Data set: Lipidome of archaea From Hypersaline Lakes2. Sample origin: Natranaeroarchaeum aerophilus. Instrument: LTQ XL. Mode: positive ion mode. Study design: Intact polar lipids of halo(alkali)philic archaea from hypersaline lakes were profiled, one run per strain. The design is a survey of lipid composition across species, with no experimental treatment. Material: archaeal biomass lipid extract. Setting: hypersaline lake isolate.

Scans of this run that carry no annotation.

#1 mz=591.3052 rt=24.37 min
Ion m/z  norm. int. [%]
121.0789  11
123.1497  12
135.1285  13
138.0029  3
151.1923  7
163.1179  7
165.1510  8
173.1249  4
177.1324  7
179.2013  8
191.1791  6
205.1411  7
239.0695  29
240.1409  4
251.1254  5
261.1972  21
279.1671  100
280.2122  8
293.0950  4
297.0272  6
299.7313  4
317.1178  5
318.1539  4
335.2314  57
336.1669  21
351.2557  6
481.5204  5
517.3688  9

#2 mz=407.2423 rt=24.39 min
Ion m/z  norm. int. [%]
360.1329  100
361.2256  25
362.1823  3

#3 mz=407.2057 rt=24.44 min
Ion m/z  norm. int. [%]
360.1210  100
361.2168  28
362.2114  3
407.2057  5

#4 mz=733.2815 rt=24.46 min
Ion m/z  norm. int. [%]
337.1774  2
339.1516  10
340.2109  2
350.1647  2
355.0929  4
357.1521  29
358.1746  6
378.2206  5
406.1864  4
435.2254  4
453.1566  39
454.1238  6
591.3083  100
592.2720  39
593.3333  7
635.1941  3
714.9733  3
715.9252  3
731.2767  3

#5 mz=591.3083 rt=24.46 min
Ion m/z  norm. int. [%]
121.1083  10
135.0631  13
147.1947  4
149.0336  17
161.1172  4
163.1710  9
177.0359  12
179.2123  5
191.0063  13
205.1902  6
221.1523  8
223.0363  6
239.1013  39
251.2157  15
261.1303  18
265.2240  10
267.1248  6
279.1617  100
280.1325  20
297.2769  11
313.2678  8
316.8117  4
335.2065  89
336.2496  22
337.3731  5
351.2648  6
499.0335  5
517.4225  8

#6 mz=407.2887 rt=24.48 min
Ion m/z  norm. int. [%]
360.0788  100
361.1483  23
362.2674  4

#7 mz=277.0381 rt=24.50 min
Ion m/z  norm. int. [%]
192.0194  7
198.9355  16
214.9016  9
217.0255  100
259.0447  23
275.1628  6

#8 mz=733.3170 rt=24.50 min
Ion m/z  norm. int. [%]
173.0322  2
339.1357  12
340.2094  3
350.2233  3
355.0974  5
357.0937  35
358.1822  8
378.2361  5
406.1122  5
435.0267  5
453.1076  43
454.2341  10
590.4200  7
591.3074  100
592.2648  41
593.3724  8
635.1484  2
715.1588  4
716.1871  2
731.3560  3

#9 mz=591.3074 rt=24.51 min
Ion m/z  norm. int. [%]
122.9594  8
125.1428  6
135.1103  15
137.0786  13
149.1786  21
151.1055  11
163.1761  9
165.0881  7
177.0076  9
179.2104  7
191.0815  14
223.2721  11
237.1939  5
239.1331  59
240.1903  10
251.2333  14
257.0952  5
261.1729  19
262.3053  6
266.2567  5
279.2082  100
280.1467  29
297.2641  14
312.8681  9
322.9682  10
335.2815  72
336.1678  19
517.4420  7

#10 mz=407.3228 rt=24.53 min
Ion m/z  norm. int. [%]
360.2214  100
361.1808  22
362.1402  3

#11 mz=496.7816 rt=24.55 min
Ion m/z  norm. int. [%]
133.0916  9
177.1085  8
195.0399  3
199.0951  6
221.0930  18
243.1414  13
264.8817  7
287.1514  2
309.0001  6
341.0816  7
342.1616  3
352.9966  3
355.7296  17
362.2072  100
363.1606  5
370.7355  64
371.7440  7
377.7965  5
384.9623  11
399.3922  3
400.0674  2
431.9920  2
452.9003  6
459.0406  2
474.8076  8
476.1012  4
488.1557  24
488.7915  13

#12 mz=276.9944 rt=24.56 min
Ion m/z  norm. int. [%]
79.0299  7
137.1460  10
163.1756  7
173.0552  7
177.1203  5
198.8809  14
207.0796  11
215.0520  19
215.9997  8
216.9657  100
257.2040  17
259.0611  76
259.9258  4
